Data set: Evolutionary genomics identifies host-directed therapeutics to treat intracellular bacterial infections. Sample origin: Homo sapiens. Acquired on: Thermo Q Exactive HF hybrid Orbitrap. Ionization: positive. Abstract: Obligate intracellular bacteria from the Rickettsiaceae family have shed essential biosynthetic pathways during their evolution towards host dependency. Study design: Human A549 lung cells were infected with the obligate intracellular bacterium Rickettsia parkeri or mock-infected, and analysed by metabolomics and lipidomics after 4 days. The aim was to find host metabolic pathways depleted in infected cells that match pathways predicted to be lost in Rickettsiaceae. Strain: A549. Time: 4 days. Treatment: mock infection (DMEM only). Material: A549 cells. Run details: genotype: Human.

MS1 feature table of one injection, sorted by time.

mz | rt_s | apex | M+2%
196.1590 | 76 | 2.7e5 | -
104.0706 | 76 | 1.8e6 | -
270.1911 | 76 | 1.1e6 | -
264.8919 | 76 | 1.0e6 | -
387.0641 | 76 | 5.5e5 | -
258.2063 | 76 | 4.2e5 | -
469.2960 | 76 | 3.9e5 | -
253.1646 | 76 | 3.8e5 | -
220.1541 | 76 | 2.6e5 | -
179.1102 | 77 | 5.0e5 | -
99.0137 | 77 | 4.2e5 | -
214.1012 | 77 | 3.2e5 | -
351.9506 | 77 | 2.6e6 | -
253.0269 | 77 | 1.8e6 | -
357.9305 | 77 | 1.4e6 | -
212.0004 | 77 | 1.4e6 | -
233.0048 | 77 | 1.2e6 | -
216.1594 | 77 | 7.3e5 | -
449.1555 | 77 | 4.7e5 | -
460.2750 | 77 | 4.0e5 | -
168.0106 | 77 | 3.9e5 | -
342.2485 | 77 | 3.2e5 | -
203.1643 | 77 | 3.2e5 | -
319.2268 | 77 | 2.8e5 | -
185.1537 | 77 | 2.5e5 | -
490.1820 | 77 | 2.4e5 | -
406.2435 | 77 | 2.3e5 | -
116.0706 | 78 | 2.6e6 | -
80.0495 | 78 | 2.2e6 | -
372.2743 | 78 | 1.5e6 | -
176.0916 | 78 | 1.2e6 | -
337.2372 | 78 | 1.1e6 | -
289.1577 | 78 | 7.1e5 | -
256.0629 | 78 | 4.4e5 | -
145.0542 | 78 | 4.2e5 | -
166.0862 | 78 | 3.8e5 | -
382.2433 | 78 | 3.7e5 | -
355.2478 | 78 | 3.7e5 | -
355.8762 | 78 | 3.0e5 | -
680.4793 | 78 | 2.7e5 | -
